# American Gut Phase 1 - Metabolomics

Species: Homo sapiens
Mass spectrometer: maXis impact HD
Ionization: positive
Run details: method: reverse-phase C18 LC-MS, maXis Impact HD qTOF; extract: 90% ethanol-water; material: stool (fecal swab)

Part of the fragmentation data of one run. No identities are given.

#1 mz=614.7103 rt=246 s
>30%: 133.0842 / 89.0588 / 177.1119 / 210.1174 / 102.0664
10-30%: 221.1402 / 155.1002 / 87.0428 / 188.1033 / 80.0541 / 180.1001 / 243.1502 / 303.1697 / 131.0683 / 608.6819 / 613.0469 / 124.0820 / 607.0366

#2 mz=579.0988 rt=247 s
>30%: 579.0981 / 246.9240
<10%: 317.9980 / 244.0935 / 187.0764 / 177.1112 / 221.1366 / 190.1211 / 89.0599 / 247.9280 / 508.0240 / 133.0821 / 199.1242 / 370.9077 / 489.7015 / 335.9983 / 357.2183 / 545.2181

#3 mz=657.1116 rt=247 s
>30%: 657.1125 / 532.0986
10-30%: 100.1111 / 533.1007
<10%: 531.1107 / 124.0803 / 101.1148 / 654.2787 / 534.1019 / 303.1294 / 516.2301 / 272.9332 / 651.3828 / 574.5160 / 151.0803 / 640.8536 / 178.1125 / 655.2081

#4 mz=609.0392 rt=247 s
>30%: 133.0859 / 180.1027 / 303.1702 / 89.0577 / 155.0989 / 177.1110 / 221.1378 / 199.1256 / 607.3147
10-30%: 243.1465 / 80.0543 / 124.0787 / 359.1794 / 168.1022 / 181.1056 / 146.0928 / 219.1278 / 606.3120

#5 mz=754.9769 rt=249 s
>30%: 754.9797 / 372.8217
10-30%: 629.9647
<10%: 373.8238 / 630.9650 / 217.9220 / 628.9819 / 187.0739 / 631.9691 / 601.9257 / 736.9825 / 683.9047 / 245.9167 / 374.8251 / 461.9089

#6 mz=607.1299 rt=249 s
>30%: 607.1287 / 100.1108
10-30%: 180.1007 / 303.1688 / 605.3037
<10%: 411.2275 / 101.1143 / 545.2199 / 528.1989 / 89.0565 / 133.0878 / 177.1133 / 257.1285 / 306.1793 / 246.9258 / 87.0416 / 221.1376 / 303.1314

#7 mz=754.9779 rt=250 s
>30%: 754.9774 / 372.8214
10-30%: 629.9633
<10%: 373.8275 / 217.9214 / 628.9786 / 630.9648 / 187.0757 / 245.9152 / 461.9065

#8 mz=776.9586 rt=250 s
>30%: 776.9602 / 148.0040 / 705.8881
10-30%: 372.8181 / 706.8914
<10%: 373.8209 / 334.0726 / 580.8766 / 394.8076 / 755.9858 / 187.0488 / 149.0052 / 773.9389 / 217.9034 / 775.3456 / 629.9618 / 708.8856 / 245.9209

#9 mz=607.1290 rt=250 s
>30%: 607.1264 / 100.1115
10-30%: 180.1031
<10%: 605.2930 / 272.9390 / 303.1721 / 303.1330 / 301.1535 / 243.1114 / 257.1262 / 304.1684 / 285.1235 / 246.9263 / 545.2065 / 524.1013 / 177.1120 / 305.1883 / 229.1086

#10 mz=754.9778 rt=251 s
>30%: 754.9775 / 372.8212
10-30%: 629.9630
<10%: 373.8237 / 628.9805 / 217.9207 / 630.9721 / 245.9185 / 187.0727 / 736.9740

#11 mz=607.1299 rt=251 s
>30%: 607.1301 / 100.1117
10-30%: 180.1022
<10%: 605.2931 / 303.1723 / 545.2106 / 181.1031 / 301.1456 / 303.1337 / 411.2216 / 124.0749 / 257.1199 / 272.9398 / 308.1911 / 100.0834 / 224.1796 / 534.8578 / 133.0842

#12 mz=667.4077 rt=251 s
>30%: 133.0850 / 177.1120 / 199.1284 / 155.1006 / 265.1658
10-30%: 89.0603 / 221.1367 / 102.0698 / 146.0948 / 243.1495 / 665.3577 / 372.8224 / 134.0873 / 283.1792 / 124.0354 / 166.0890 / 534.0463 / 444.4868

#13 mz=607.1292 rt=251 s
>30%: 607.1308 / 100.1110
<10%: 180.1025 / 605.2929 / 303.1704 / 246.9271 / 303.1393 / 101.1163 / 484.2521 / 257.1320 / 133.0835 / 524.0921 / 181.1073 / 482.2296 / 272.9378 / 546.9913 / 305.1501 / 89.0606

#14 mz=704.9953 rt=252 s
>30%: 372.8210 / 704.9925
10-30%: 133.0849 / 89.0590
<10%: 187.0750 / 217.9231 / 177.1111 / 199.1259 / 80.0555 / 373.8239 / 702.7476 / 703.0861 / 244.0990 / 188.1051 / 216.1004 / 245.9207 / 703.4248 / 144.0797

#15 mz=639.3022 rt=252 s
>30%: 639.2993 / 429.1649 / 301.1523 / 329.1459 / 431.1798 / 302.1582 / 89.0580
10-30%: 635.9768 / 328.1404 / 221.1425 / 430.1676 / 636.9860 / 516.2307 / 401.1751 / 371.1571 / 621.2989 / 177.1094 / 636.0225

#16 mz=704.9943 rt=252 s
>30%: 372.8210 / 704.9943
<10%: 373.8235 / 217.9216 / 633.9161 / 187.0746 / 244.0945 / 216.1037 / 634.9355 / 133.0839 / 177.1104 / 124.0819 / 221.1391 / 644.0057 / 702.7334 / 245.9142 / 703.0786 / 166.0899

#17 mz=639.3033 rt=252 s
>30%: 639.3035 / 301.1545 / 429.1650 / 635.9744
10-30%: 431.1815 / 302.1586 / 430.1682 / 303.1339 / 328.1441 / 329.1530 / 636.9763
<10%: 603.2842 / 401.1749 / 321.1411 / 411.1602 / 285.1175 / 290.0976 / 432.1838

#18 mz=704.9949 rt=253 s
>30%: 704.9949 / 372.8212
<10%: 373.8260 / 187.0738 / 217.9227 / 244.0959 / 633.9214 / 216.0999 / 177.1140 / 89.0587 / 171.0793 / 245.9180 / 188.0789 / 133.0860 / 161.1184 / 398.8363 / 634.9157

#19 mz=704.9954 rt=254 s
>30%: 704.9944 / 372.8214
<10%: 187.0750 / 373.8250 / 244.0941 / 633.9239 / 216.1026 / 217.9205 / 245.9172 / 634.9225 / 188.0764 / 245.0998

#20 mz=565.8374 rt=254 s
>30%: 133.0852 / 89.0588 / 177.1127
10-30%: 155.0980 / 221.1384 / 80.0538 / 102.0665 / 188.1031 / 124.0810 / 210.1181 / 232.1317 / 144.0795 / 146.0948 / 168.1077 / 254.1394
<10%: 199.1246 / 87.0425 / 117.0878

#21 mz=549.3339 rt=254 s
>30%: 133.0857 / 89.0584 / 177.1108 / 155.0981 / 199.1240
10-30%: 124.0791 / 144.0776 / 168.1116 / 146.0935 / 166.0892 / 102.0672 / 243.1518 / 221.1397 / 87.0439 / 527.1906 / 234.1463 / 164.1094
<10%: 513.7842

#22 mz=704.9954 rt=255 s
>30%: 372.8214 / 704.9958
<10%: 373.8244 / 187.0746 / 244.0963 / 633.9221 / 217.9225 / 216.1017 / 245.0990 / 245.9133 / 217.1072 / 634.9180

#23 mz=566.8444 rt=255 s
>30%: 133.0850 / 177.1121 / 89.0586 / 102.0670 / 124.0809 / 155.0987
10-30%: 221.1386 / 265.1637 / 80.0534 / 199.1240 / 146.0934 / 87.0426 / 117.0899 / 243.1496 / 175.0971
<10%: 166.0914 / 144.0774 / 190.1200

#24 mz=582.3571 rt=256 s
>30%: 133.0872 / 89.0585 / 177.1118 / 124.0803 / 146.0929 / 155.0990 / 210.1159 / 188.1037
10-30%: 221.1398 / 102.0669 / 199.1248 / 166.0912 / 144.0782 / 117.0894 / 232.1307 / 265.1646 / 168.1080 / 243.1494

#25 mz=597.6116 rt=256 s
>30%: 133.0856 / 89.0593 / 177.1115 / 221.1387 / 102.0669 / 188.1042 / 124.0802
10-30%: 80.0540 / 144.0780 / 210.1171 / 146.0939 / 155.0999 / 199.1247 / 232.1284 / 87.0426 / 166.0905 / 265.1647
<10%: 243.1531

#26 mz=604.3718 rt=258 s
>30%: 100.1111 / 133.0852 / 89.0582 / 177.1117
10-30%: 124.0805 / 221.1379 / 155.1023 / 265.1651 / 102.0672 / 199.1221
<10%: 101.1157 / 243.1515 / 168.1049 / 146.0933 / 299.1473 / 180.1012 / 303.1649 / 103.0403

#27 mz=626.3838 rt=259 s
>30%: 623.0307
10-30%: 133.0852 / 624.0330 / 89.0590 / 177.1113 / 221.1371
<10%: 155.0993 / 124.0797 / 199.1242 / 243.1544 / 102.0666 / 146.0935 / 276.1554 / 168.1076 / 166.0904 / 541.0092 / 622.0278 / 265.1665

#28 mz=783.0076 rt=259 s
>30%: 783.0090 / 100.1113 / 657.9934
<10%: 658.9938 / 657.0141 / 372.8231 / 398.8350 / 101.1142 / 660.0042 / 86.0935 / 601.9742 / 614.0122 / 489.9436 / 657.9024 / 215.9413 / 658.8185 / 745.0760 / 435.2431

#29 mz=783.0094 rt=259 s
>30%: 783.0087
10-30%: 100.1114 / 657.9948
<10%: 658.9982 / 657.0128 / 398.8373 / 101.1142 / 372.8208 / 659.9993

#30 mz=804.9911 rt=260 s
>30%: 804.9905 / 100.1114
<10%: 101.1141 / 785.0016 / 784.0049 / 657.9932 / 660.0151 / 321.2010 / 733.9144 / 801.9838 / 89.0587 / 491.1943 / 658.9926 / 802.4867 / 785.9993 / 165.0830 / 194.0586 / 784.0678

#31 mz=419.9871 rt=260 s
>30%: 419.9831
10-30%: 404.1650 / 133.0846 / 375.4646 / 131.0856 / 398.2689 / 140.0024 / 336.0562 / 392.9449
<10%: 240.9857 / 275.1024 / 89.0414 / 272.1144 / 399.6511 / 180.9297 / 339.1190 / 381.0540 / 199.1240

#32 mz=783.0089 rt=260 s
>30%: 783.0087
10-30%: 100.1111 / 657.9949
<10%: 658.9963 / 657.0098 / 398.8352 / 372.8217 / 101.1140 / 659.9985 / 489.9387

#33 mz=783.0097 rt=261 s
>30%: 783.0091
10-30%: 657.9954 / 100.1118
<10%: 658.9985 / 657.0090 / 398.8360 / 101.1138 / 372.8192 / 659.9985 / 86.0946 / 765.0055

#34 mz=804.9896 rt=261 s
>30%: 100.1115 / 804.9896
<10%: 89.0619 / 707.8616 / 117.0830 / 470.0655 / 572.7152 / 784.0119 / 515.5387 / 685.1320 / 101.1042 / 286.1269 / 680.1610 / 800.3601 / 133.0867 / 527.8639 / 685.3684 / 90.0615

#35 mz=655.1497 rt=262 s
>30%: 133.0856 / 177.1123 / 89.0586
10-30%: 221.1389 / 146.0945 / 155.0984 / 87.0423 / 199.1267 / 168.1030 / 80.0541 / 265.1642
<10%: 124.0799 / 188.1031 / 117.0902 / 243.1523 / 102.0664 / 166.0919 / 190.1189

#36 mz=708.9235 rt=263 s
>30%: 133.0854 / 89.0584 / 177.1123 / 221.1381 / 199.1253
10-30%: 146.0932 / 124.0808 / 155.1008 / 168.1075 / 243.1509 / 265.1640 / 87.0430 / 102.0679 / 131.0702
<10%: 80.0541 / 117.0903 / 232.1308 / 134.0887

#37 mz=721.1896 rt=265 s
>30%: 89.0587 / 133.0851 / 177.1114 / 199.1242
10-30%: 221.1404 / 243.1510 / 124.0800 / 102.0678 / 265.1649 / 168.1085 / 146.0943 / 87.0425 / 188.1038 / 190.1218 / 155.0980
<10%: 175.0980 / 287.1792 / 309.1844

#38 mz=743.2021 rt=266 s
>30%: 133.0851 / 89.0593 / 177.1124 / 221.1398 / 102.0675 / 124.0802
10-30%: 155.0974 / 265.1621 / 117.0907 / 146.0930 / 87.0426 / 168.1075 / 199.1236 / 243.1509 / 212.1313 / 166.0907 / 309.1887 / 80.0534

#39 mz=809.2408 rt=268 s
>30%: 133.0853 / 89.0585 / 177.1111 / 221.1383
10-30%: 199.1255 / 265.1659 / 124.0810 / 243.1516 / 87.0431 / 155.0993 / 168.1055 / 309.1883 / 190.1201 / 287.1793
<10%: 806.7384 / 117.0898 / 397.2431 / 806.4750

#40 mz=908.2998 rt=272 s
>30%: 133.0854 / 89.0587 / 177.1110
10-30%: 265.1646 / 221.1392 / 309.1899 / 199.1263 / 243.1544 / 102.0660 / 124.0808 / 905.8045 / 117.0882 / 87.0426 / 146.0944 / 175.0983 / 441.2678 / 212.1346 / 80.0538

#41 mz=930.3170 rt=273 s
>30%: 133.0853 / 89.0586 / 177.1100 / 221.1377
10-30%: 265.1651 / 124.0827 / 199.1241 / 131.0681 / 212.1341 / 927.8185 / 80.0525 / 243.1535 / 117.0900 / 928.0470 / 146.0939 / 175.0932 / 178.1175 / 309.1906

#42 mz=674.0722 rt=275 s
>30%: 133.0854 / 89.0591 / 177.1116 / 124.0805 / 221.1384
10-30%: 146.0939 / 155.0986 / 168.1069 / 166.0897 / 117.0906 / 102.0675 / 210.1174 / 87.0428 / 199.1265 / 265.1656 / 188.1032 / 144.0764 / 190.1214

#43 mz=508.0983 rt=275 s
>30%: 508.0951 / 505.3347 / 89.0592 / 246.9250 / 133.0847 / 177.1110 / 419.0138 / 80.0537 / 506.3374 / 304.9319
10-30%: 102.0668 / 124.0803 / 144.0784 / 155.0978 / 250.0630 / 235.0730 / 199.1229 / 188.0983

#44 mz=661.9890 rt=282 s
>30%: 661.9926
10-30%: 133.0842 / 283.1837 / 220.8132 / 89.0592 / 221.1338 / 177.1158
<10%: 433.1556 / 474.8819 / 226.0576 / 364.6861 / 249.0585 / 270.7996 / 406.8260 / 325.1174 / 659.7759 / 168.1100 / 195.9592

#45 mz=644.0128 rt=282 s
>30%: 372.8197
10-30%: 644.0103 / 89.0580 / 133.0836
<10%: 398.8372 / 187.0761 / 576.8910 / 124.0785 / 102.0651 / 217.9224 / 177.1154 / 155.0984 / 221.1389 / 641.8746 / 90.0609 / 190.0834 / 401.4773 / 265.1643

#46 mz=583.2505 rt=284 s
>30%: 583.2535 / 297.1238
10-30%: 299.1406 / 124.0777 / 89.0587 / 133.0900 / 246.9229 / 221.1367 / 581.3961 / 124.0223 / 325.6833 / 298.1130 / 236.1164 / 144.0730
<10%: 117.0922 / 181.0561 / 156.1001 / 327.6768

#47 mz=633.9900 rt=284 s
>30%: 633.9927 / 372.8230
10-30%: 631.9782 / 375.9627 / 544.9070
<10%: 133.0826 / 249.0516 / 301.1552 / 89.0579 / 545.9121 / 217.9194 / 221.0602 / 562.9171 / 124.0797 / 146.0932 / 232.1271 / 173.1013 / 373.8238

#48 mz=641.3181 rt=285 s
>30%: 516.2359 / 301.1566 / 641.3166 / 133.0862
10-30%: 517.2386 / 431.1796 / 429.1664 / 89.0579 / 146.0936 / 413.1703 / 265.1634 / 177.1108 / 328.1427
<10%: 199.1250 / 221.1322 / 329.1483 / 430.1682 / 356.2020

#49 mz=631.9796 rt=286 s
>30%: 372.8205 / 631.9783
10-30%: 544.9077 / 249.0565 / 89.0581 / 375.9633 / 560.9058 / 177.1110
<10%: 102.0690 / 562.9276 / 168.1038 / 146.0970 / 190.1242 / 509.1817 / 175.0401 / 221.0614 / 545.9090 / 171.0793

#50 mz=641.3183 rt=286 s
>30%: 516.2347 / 641.3185 / 301.1562 / 639.3013
10-30%: 429.1656 / 431.1819 / 89.0583 / 302.1587 / 413.1695 / 177.1128 / 221.1407 / 133.0826 / 329.1518 / 430.1707
<10%: 243.1501 / 517.2255 / 102.0684 / 328.1379

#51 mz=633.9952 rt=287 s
>30%: 633.9946 / 372.8215
10-30%: 631.9841 / 544.9109 / 249.0535
<10%: 375.9558 / 177.1108 / 124.0824 / 133.0850 / 250.0595 / 560.9144 / 80.0551 / 166.0913 / 210.1173 / 221.0592 / 188.1013 / 89.0586 / 562.9462

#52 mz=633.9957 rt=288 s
>30%: 633.9940 / 372.8221
10-30%: 631.9801 / 375.9592 / 544.9115
<10%: 249.0510 / 562.9233 / 221.0585 / 250.0612 / 177.1109 / 545.9066 / 80.0540 / 89.0607 / 168.1054 / 412.1401 / 131.0476 / 431.1765 / 225.1070

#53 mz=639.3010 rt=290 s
>30%: 639.3013 / 301.1560 / 431.1819 / 637.2891 / 516.2349
10-30%: 430.1687 / 329.1456 / 429.1669 / 133.0830 / 371.1595 / 302.1548 / 328.1396
<10%: 124.0792 / 242.1439 / 288.1455 / 256.9706 / 209.1292 / 517.2327

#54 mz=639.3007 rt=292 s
>30%: 639.3021 / 301.1543 / 429.1655 / 431.1784
10-30%: 516.2372 / 255.1489 / 637.2798 / 517.2396 / 273.1592 / 133.0891 / 256.9765 / 301.1109 / 401.1729 / 241.1353 / 285.1230 / 635.7059 / 430.1658 / 329.1499

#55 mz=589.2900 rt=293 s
>30%: 587.2862 / 299.1388
10-30%: 300.1444 / 240.1195
<10%: 589.2854 / 343.1259 / 281.1323 / 256.1186 / 287.1390 / 239.1161 / 271.1479 / 212.1109 / 508.1001 / 273.1292 / 285.1183 / 584.2604 / 255.1471 / 405.4162

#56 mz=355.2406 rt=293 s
>30%: 355.2449
<10%: 186.1416 / 155.1024 / 209.1445 / 327.1791 / 175.1178 / 234.1689 / 277.2266 / 158.1148 / 339.2187 / 161.1310 / 212.1529 / 226.1816 / 169.0712 / 205.1589 / 353.2127

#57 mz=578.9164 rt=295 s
>30%: 372.8219 / 265.0498 / 560.9053 / 297.1235
10-30%: 391.9524 / 147.0440 / 237.0546 / 217.9216 / 189.0912 / 373.8253
<10%: 266.0522 / 561.9016 / 578.9125 / 238.0576 / 392.9502 / 299.1410 / 181.0647 / 518.8562

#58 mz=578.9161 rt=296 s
>30%: 372.8203 / 265.0497 / 560.9062 / 391.9531
10-30%: 147.0438 / 297.1242 / 578.9144 / 561.9108 / 237.0551 / 189.0898 / 217.9210
<10%: 266.0513 / 390.9462 / 392.9589 / 373.8232 / 238.0611 / 518.8593 / 181.0630

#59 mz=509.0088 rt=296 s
>30%: 304.9294 / 246.9246
10-30%: 437.0212
<10%: 305.9305 / 189.1668 / 338.7158 / 309.2568 / 395.4723 / 172.0623 / 223.1561 / 241.1835 / 507.2921 / 257.1934 / 178.1120 / 190.9480 / 243.0157 / 301.1403 / 345.8503

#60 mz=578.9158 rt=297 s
>30%: 372.8215 / 560.9031 / 265.0487 / 391.9531
10-30%: 578.9108 / 147.0426 / 189.0904 / 237.0530 / 561.9102
<10%: 266.0526 / 297.1233 / 217.9244 / 392.9577 / 373.8269 / 238.0582 / 209.0612 / 245.9168 / 518.8617
